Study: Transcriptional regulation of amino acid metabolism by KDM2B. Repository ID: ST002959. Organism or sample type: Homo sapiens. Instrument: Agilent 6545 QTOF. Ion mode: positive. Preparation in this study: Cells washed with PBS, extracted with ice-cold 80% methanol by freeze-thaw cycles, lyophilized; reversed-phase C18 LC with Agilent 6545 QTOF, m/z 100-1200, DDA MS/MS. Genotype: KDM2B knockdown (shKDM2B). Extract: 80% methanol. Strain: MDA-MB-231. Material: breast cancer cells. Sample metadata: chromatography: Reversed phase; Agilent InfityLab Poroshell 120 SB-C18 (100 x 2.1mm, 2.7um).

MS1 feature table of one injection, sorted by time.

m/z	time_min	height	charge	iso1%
599.801	8.73	3.4e5	2	44
382.097	8.73	3.3e5	2	47
599.551	8.73	2.8e5	2	99
799.066	8.73	1.9e5	3	115
595.802	8.74	5.7e5	2	50
595.550	8.74	5.0e5	2	99
232.154	8.74	3.9e5	-	-
793.733	8.74	3.5e5	3	138
274.200	8.75	6.6e5	1	16
246.170	8.76	7.4e5	1	15
499.254	8.76	5.0e5	1	30
114.066	8.76	3.3e5	-	-
157.133	8.76	2.6e5	-	-
276.143	8.78	5.8e5	1	14
366.176	8.78	4.2e5	1	17
260.185	8.78	3.6e5	-	-
97.065	8.78	3.4e5	-	-
229.143	8.78	2.4e5	-	-
481.174	8.78	2.2e5	1	24
330.191	8.78	2.2e5	-	-
679.613	8.78	1.9e5	2	43
679.863	8.78	1.8e5	-	-
659.654	8.80	8.0e5	3	105
664.985	8.80	3.6e5	3	101
143.107	8.80	2.6e5	-	-
335.105	8.81	9.9e5	1	17
160.042	8.81	9.6e5	-	-
380.163	8.81	7.5e5	-	-
826.395	8.81	4.5e5	2	72
637.978	8.81	2.6e5	-	-
638.102	8.81	2.4e5	-	-
502.746	8.81	1.7e5	-	-
1020.562	8.81	1.6e5	-	-
826.648	8.82	4.6e5	-	-
826.146	8.82	2.8e5	1	66
567.314	8.82	1.9e5	-	-
1020.160	8.82	1.7e5	-	-
567.203	8.84	2.7e5	-	-
567.093	8.84	2.1e5	3	110
1020.361	8.84	2.0e5	-	-
676.366	8.84	1.9e5	-	-
850.300	8.84	1.7e5	-	-
289.175	8.85	2.6e5	-	-
409.143	8.85	1.7e5	-	-
272.131	8.86	5.7e5	1	20
587.558	8.86	3.7e5	-	-
466.847	8.86	3.1e5	-	-
587.306	8.86	2.7e5	2	86
782.740	8.86	1.8e5	3	123
709.342	8.86	1.6e5	2	52
583.559	8.87	1.3e6	2	42
583.308	8.87	1.0e6	2	97
777.409	8.87	5.4e5	3	150
467.047	8.87	3.0e5	-	-
638.228	8.87	2.3e5	-	-
467.248	8.87	2.2e5	-	-
390.211	8.87	2.1e5	-	-
360.237	8.87	1.9e5	-	-
418.243	8.87	1.8e5	-	-
344.253	8.87	1.7e5	-	-
284.665	8.90	1.6e6	2	34
568.324	8.90	3.5e5	1	29
907.492	8.90	1.8e5	2	97
272.033	8.91	3.0e5	-	-
240.007	8.91	2.8e5	-	-
167.023	8.92	2.5e5	-	-
484.943	8.92	1.7e5	3	82
830.442	8.93	7.5e5	3	141
726.912	8.93	3.7e5	2	73
799.737	8.93	2.9e5	3	155
460.120	8.93	2.9e5	1	20
376.225	8.94	1.4e6	1	20
697.373	8.94	5.6e5	2	48
697.123	8.94	3.9e5	2	124
558.101	8.94	2.5e5	-	-
701.373	8.94	2.5e5	2	44
704.032	8.94	2.5e5	3	106
374.211	8.95	2.6e5	-	-
600.297	8.95	2.4e5	3	93
259.238	8.95	2.4e5	-	-
929.159	8.95	2.0e5	3	170
341.319	8.97	2.3e5	-	-
258.169	8.98	4.9e5	-	-
722.886	8.98	2.7e5	-	-
303.227	8.98	2.1e5	-	-
157.086	8.98	1.8e5	-	-
547.332	8.99	2.7e5	-	-
722.633	8.99	2.0e5	2	73
644.797	9.00	1.1e6	2	56
628.825	9.00	9.8e5	2	40
276.126	9.00	7.8e5	1	13
628.575	9.00	7.3e5	2	106
837.765	9.00	5.7e5	3	143
653.313	9.00	3.8e5	2	63
474.745	9.00	3.4e5	2	44
503.463	9.00	2.6e5	-	-
774.636	9.01	8.8e5	2	55
619.910	9.01	4.8e5	-	-
620.112	9.01	4.4e5	-	-
481.212	9.01	4.2e5	1	25
